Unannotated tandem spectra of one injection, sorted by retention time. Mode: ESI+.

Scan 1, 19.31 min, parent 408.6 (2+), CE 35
279.0, 999 | 279.5, 250 | 279.9, 56

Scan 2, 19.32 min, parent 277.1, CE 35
162.9, 92 | 260.0, 999 | 260.9, 119

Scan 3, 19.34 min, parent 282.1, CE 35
102.9, 152 | 162.4, 289 | 182.9, 289 | 183.4, 139 | 183.9, 251 | 184.5, 335 | 184.9, 886 | 185.8, 140 | 200.5, 835 | 201.0, 448 | 222.2, 183 | 222.5, 318 | 224.6, 247 | 230.7, 187 | 231.5, 522 | 231.7, 535 | 231.9, 502 | 232.4, 999 | 232.6, 966 | 233.1, 848 | 233.5, 203 | 234.0, 158 | 234.3, 212 | 234.8, 141 | 241.9, 113 | 242.3, 157 | 243.9, 129 | 246.1, 299 | 260.5, 359 | 260.7, 435 | 260.9, 287 | 261.2, 108 | 261.8, 255 | 262.3, 119 | 265.0, 337 | 267.1, 115

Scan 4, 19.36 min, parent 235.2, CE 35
85.9, 999 | 87.0, 54

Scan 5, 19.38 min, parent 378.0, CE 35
308.9, 150 | 309.9, 999 | 310.9, 118

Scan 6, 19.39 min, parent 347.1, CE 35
185.0, 999 | 185.9, 76

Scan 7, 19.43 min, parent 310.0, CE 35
174.9, 62 | 176.9, 63 | 180.0, 45 | 201.7, 65 | 201.9, 136 | 202.9, 55 | 203.9, 281 | 207.9, 52 | 209.0, 100 | 210.0, 48 | 224.9, 47 | 230.6, 57 | 244.0, 316 | 245.0, 217 | 246.0, 589 | 247.0, 198 | 248.0, 44 | 266.8, 83 | 267.9, 711 | 268.9, 77 | 281.0, 140 | 281.9, 999 | 283.0, 177

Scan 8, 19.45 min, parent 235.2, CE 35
86.0, 999 | 87.0, 70

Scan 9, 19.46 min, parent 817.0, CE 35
241.9, 93 | 244.0, 43 | 343.9, 131 | 345.9, 164 | 347.9, 68 | 437.9, 457 | 438.9, 86 | 439.9, 999 | 440.8, 160 | 441.9, 490 | 443.0, 51 | 443.8, 52 | 457.1, 53 | 457.6, 67 | 532.0, 47 | 533.9, 139 | 535.9, 94 | 618.9, 57 | 619.1, 41

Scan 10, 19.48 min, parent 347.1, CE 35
185.0, 999 | 186.0, 83

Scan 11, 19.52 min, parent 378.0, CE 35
307.9, 47 | 309.0, 149 | 309.9, 999 | 310.9, 115

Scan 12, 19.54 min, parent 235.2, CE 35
86.0, 999 | 86.9, 61

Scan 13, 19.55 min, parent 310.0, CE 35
174.8, 70 | 176.8, 67 | 177.0, 57 | 201.9, 108 | 203.8, 231 | 207.9, 64 | 208.9, 95 | 209.1, 92 | 210.1, 61 | 239.9, 46 | 244.0, 347 | 245.0, 228 | 245.9, 758 | 246.9, 173 | 266.8, 59 | 267.0, 59 | 267.9, 684 | 268.9, 69 | 280.9, 102 | 281.8, 999 | 282.9, 144 | 291.8, 40

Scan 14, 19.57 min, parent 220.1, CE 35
90.0, 480 | 115.9, 72 | 174.0, 42 | 183.9, 251 | 185.0, 48 | 202.0, 999 | 202.9, 119

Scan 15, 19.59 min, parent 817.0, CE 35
242.0, 141 | 244.0, 56 | 343.8, 137 | 345.9, 182 | 347.8, 90 | 437.8, 462 | 438.8, 129 | 439.1, 41 | 439.9, 999 | 440.8, 128 | 441.9, 483 | 442.9, 66 | 444.0, 71 | 457.4, 72 | 457.6, 68 | 459.6, 44 | 531.8, 46 | 532.1, 72 | 533.9, 185 | 534.8, 64 | 535.0, 58 | 535.7, 86 | 536.0, 62 | 619.0, 84 | 736.2, 76 | 786.2, 40

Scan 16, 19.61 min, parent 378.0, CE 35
309.0, 160 | 309.9, 999 | 310.9, 111

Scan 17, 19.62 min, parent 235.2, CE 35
85.9, 999 | 86.9, 58

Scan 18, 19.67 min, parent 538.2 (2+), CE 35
279.0, 94 | 408.5, 999

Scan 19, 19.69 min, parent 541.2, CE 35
282.0, 999 | 408.9, 59 | 409.5, 116 | 409.9, 149 | 410.4, 198 | 410.9, 98

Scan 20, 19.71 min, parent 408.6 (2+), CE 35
279.1, 999 | 280.0, 55

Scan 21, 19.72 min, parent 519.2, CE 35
259.1, 46 | 260.0, 150 | 388.4, 999 | 389.0, 201 | 389.4, 155 | 421.2, 49 | 421.6, 84 | 421.9, 51 | 503.0, 48

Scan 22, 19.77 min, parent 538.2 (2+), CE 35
279.0, 75 | 408.4, 999

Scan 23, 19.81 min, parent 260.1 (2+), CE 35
97.9, 999 | 98.9, 50 | 242.0, 308 | 243.0, 58

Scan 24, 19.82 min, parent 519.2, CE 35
260.0, 999 | 280.9, 63 | 324.7, 41 | 357.9, 51 | 370.7, 118 | 380.9, 40 | 387.6, 42 | 389.0, 90 | 389.2, 122 | 389.5, 107 | 390.0, 60 | 397.9, 41 | 414.6, 41 | 420.3, 90 | 420.5, 71 | 420.7, 46 | 421.2, 494 | 421.6, 572 | 422.0, 355 | 422.3, 168 | 470.0, 75 | 483.8, 48 | 484.0, 43 | 487.5, 68 | 488.1, 143 | 488.6, 46 | 496.3, 49 | 497.7, 70 | 500.0, 45 | 500.3, 66 | 501.4, 57 | 502.2, 76 | 503.0, 152 | 503.2, 157

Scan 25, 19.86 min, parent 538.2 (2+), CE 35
279.1, 115 | 408.4, 999

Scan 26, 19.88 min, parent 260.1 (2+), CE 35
97.9, 999 | 98.9, 48 | 242.0, 376 | 243.0, 42

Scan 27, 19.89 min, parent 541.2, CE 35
282.0, 999 | 408.6, 45 | 408.9, 46 | 409.5, 182 | 409.9, 145 | 410.4, 153 | 410.9, 56

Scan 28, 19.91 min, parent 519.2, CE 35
226.1, 47 | 259.1, 53 | 260.0, 999 | 269.1, 55 | 280.8, 54 | 281.2, 44 | 302.0, 59 | 313.9, 48 | 318.0, 42 | 372.0, 79 | 378.8, 53 | 388.0, 48 | 388.3, 45 | 388.6, 52 | 389.1, 170 | 389.6, 54 | 389.9, 77 | 420.0, 48 | 420.9, 226 | 421.4, 770 | 422.1, 158 | 443.3, 41 | 445.6, 122 | 457.6, 45 | 462.3, 41 | 500.1, 129 | 500.4, 69 | 500.7, 53 | 501.0, 98 | 502.1, 58 | 502.8, 78 | 504.9, 44

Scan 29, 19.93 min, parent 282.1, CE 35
85.9, 241 | 120.0, 137 | 164.6, 227 | 184.5, 346 | 185.0, 999 | 186.0, 76 | 186.9, 104 | 201.1, 156 | 211.6, 367 | 212.0, 406 | 231.6, 559 | 232.2, 215 | 232.5, 537 | 232.7, 458 | 234.7, 104 | 245.0, 245 | 245.8, 64 | 263.9, 290 | 271.8, 442

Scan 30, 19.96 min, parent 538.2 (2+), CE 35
279.0, 96 | 408.4, 999 | 408.9, 334

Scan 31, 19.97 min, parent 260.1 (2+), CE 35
98.0, 999 | 98.9, 55 | 242.0, 403 | 243.1, 61

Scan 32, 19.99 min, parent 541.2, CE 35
282.0, 999 | 408.9, 85 | 409.5, 170 | 409.9, 145 | 410.5, 168

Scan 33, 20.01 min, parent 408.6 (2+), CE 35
279.0, 999 | 279.5, 217 | 280.0, 47

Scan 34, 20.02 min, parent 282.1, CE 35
85.8, 117 | 97.8, 62 | 98.0, 90 | 184.0, 356 | 185.0, 683 | 185.9, 169 | 200.2, 458 | 200.5, 220 | 200.8, 180 | 203.9, 232 | 206.7, 81 | 212.7, 68 | 216.5, 280 | 231.7, 630 | 231.9, 262 | 232.3, 999 | 233.6, 502 | 260.2, 478 | 261.0, 68 | 262.1, 430 | 264.9, 124

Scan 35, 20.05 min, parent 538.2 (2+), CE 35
279.0, 91 | 408.4, 999 | 408.9, 269

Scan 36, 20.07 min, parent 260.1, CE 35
97.9, 999 | 99.0, 45 | 242.0, 391 | 243.0, 52

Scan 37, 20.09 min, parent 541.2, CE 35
282.0, 999 | 409.9, 64 | 410.4, 109 | 410.9, 67 | 491.2, 95 | 491.6, 46 | 497.7, 52 | 509.6, 101 | 525.4, 78 | 525.8, 47

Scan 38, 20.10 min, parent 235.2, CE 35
86.0, 999 | 86.9, 66

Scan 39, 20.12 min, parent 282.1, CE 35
162.9, 198 | 183.9, 162 | 184.9, 999 | 191.1, 201 | 200.3, 308 | 200.8, 215 | 201.2, 444 | 211.1, 252 | 217.7, 183 | 231.8, 152 | 232.6, 722 | 233.0, 574 | 233.4, 282 | 238.0, 247 | 239.9, 475 | 240.1, 165 | 241.1, 187 | 241.7, 197 | 242.1, 516 | 244.2, 208 | 245.1, 343 | 246.0, 386 | 246.2, 266 | 252.9, 234 | 255.0, 209 | 261.2, 189 | 261.9, 237 | 262.6, 177 | 263.0, 391 | 265.3, 380 | 267.1, 214 | 270.4, 172 | 271.4, 286 | 271.9, 173 | 272.3, 392 | 272.5, 345

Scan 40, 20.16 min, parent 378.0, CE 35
309.0, 121 | 309.9, 999 | 311.0, 130 | 359.0, 50

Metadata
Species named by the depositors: Lotus japonicus
MS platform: LTQ-FT (Thermo Fisher Scientific)
Sample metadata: organism: Lotus japonicus; tissue: leaf; ecotype: MG-20
Study: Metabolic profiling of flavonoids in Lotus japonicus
